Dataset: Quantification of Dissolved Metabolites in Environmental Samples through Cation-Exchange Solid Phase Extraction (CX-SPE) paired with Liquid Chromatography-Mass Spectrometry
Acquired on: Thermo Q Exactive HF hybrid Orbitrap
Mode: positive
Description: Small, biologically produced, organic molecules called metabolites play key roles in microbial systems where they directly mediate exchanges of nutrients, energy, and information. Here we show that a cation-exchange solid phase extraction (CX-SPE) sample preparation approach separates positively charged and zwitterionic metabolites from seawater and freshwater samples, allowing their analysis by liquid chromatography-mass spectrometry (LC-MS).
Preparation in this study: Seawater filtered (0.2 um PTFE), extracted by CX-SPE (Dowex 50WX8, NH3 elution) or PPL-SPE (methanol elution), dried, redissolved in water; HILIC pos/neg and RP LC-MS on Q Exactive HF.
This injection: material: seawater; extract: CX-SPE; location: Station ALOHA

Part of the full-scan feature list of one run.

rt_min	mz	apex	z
2.91	130.967	3.2e4	-
2.91	154.947	3.2e4	-
2.91	234.912	2.9e4	-
2.91	281.949	2.9e4	-
2.91	131.090	2.7e4	-
2.93	277.952	1.4e5	-
2.93	181.034	1.4e5	-
2.93	517.949	1.2e5	-
2.93	519.947	1.2e5	-
2.93	178.030	1.0e5	-
2.93	812.988	9.0e4	-
2.93	464.993	8.8e4	-
2.93	140.071	8.1e4	-
2.93	387.060	8.0e4	-
2.93	105.954	7.9e4	-
2.93	290.269	7.7e4	-
2.93	315.043	7.5e4	-
2.93	229.060	6.9e4	-
2.93	466.991	6.8e4	-
2.93	545.060	6.4e4	-
2.93	288.916	6.3e4	-
2.93	121.966	5.8e4	-
2.93	550.077	5.8e4	-
2.93	591.853	5.5e4	-
2.93	316.176	5.1e4	-
2.93	229.122	5.0e4	-
2.93	810.030	4.7e4	-
2.93	659.944	4.5e4	-
2.93	708.077	4.5e4	-
2.93	446.866	3.8e4	-
2.93	222.016	3.5e4	-
2.93	488.905	3.5e4	-
2.93	375.851	3.5e4	-
2.93	288.207	3.4e4	-
2.93	370.139	3.1e4	-
2.93	403.026	3.1e4	-
2.93	308.832	3.0e4	-
2.93	198.112	3.0e4	-
2.93	120.983	2.8e4	-
2.95	239.945	1.6e5	-
2.95	416.021	1.5e5	-
2.95	444.867	1.5e5	-
2.95	357.968	1.2e5	-
2.95	226.971	7.1e4	-
2.95	284.197	6.7e4	-
2.95	442.275	5.9e4	-
2.95	152.949	5.8e4	-
2.95	359.966	5.7e4	-
2.95	303.945	5.2e4	-
2.95	620.944	5.1e4	-
2.95	386.977	4.5e4	-
2.95	401.248	4.4e4	-
2.95	98.985	4.2e4	-
2.95	861.120	4.2e4	-
2.95	398.265	3.9e4	-
2.95	358.234	3.8e4	-
2.95	339.265	3.7e4	-
2.95	128.107	3.3e4	-
2.95	489.926	3.3e4	-
2.95	302.223	3.1e4	-
2.95	280.121	3.0e4	-
2.95	206.046	2.9e4	-
2.95	421.234	2.4e4	-
2.95	224.128	2.4e4	-
2.95	123.081	2.1e4	-
2.96	678.997	9.0e4	-
2.96	381.239	5.2e4	-
2.96	436.343	3.9e4	-
2.96	708.512	2.8e4	-
2.96	121.029	2.8e4	-
2.98	418.128	6.0e4	-
2.98	586.139	5.0e4	-
2.98	520.356	3.4e4	-
2.98	195.088	2.8e4	-
2.99	173.092	3.3e4	-
2.99	154.098	2.7e4	-
3.01	272.102	5.3e4	-
3.03	69.045	1.6e5	-
3.03	143.118	2.4e4	-
3.03	120.066	2.2e4	-
3.04	608.121	2.9e4	-
3.04	208.170	2.4e4	-
3.04	141.102	2.0e4	-
3.06	93.045	8.2e4	-
3.06	158.097	2.8e4	-
3.06	355.102	2.7e4	-
3.06	240.123	2.7e4	-
3.06	344.228	2.5e4	-
3.06	182.118	2.3e4	-
3.06	226.211	1.9e4	-
3.06	194.129	1.8e4	-
3.06	210.149	1.8e4	-
3.06	134.071	1.7e4	-
3.08	190.098	5.2e4	-
3.08	216.095	2.3e4	-
3.08	314.180	2.2e4	-
3.09	137.108	3.0e4	-
3.09	167.093	3.0e4	-
3.11	165.955	4.4e4	-
3.11	101.108	3.1e4	-
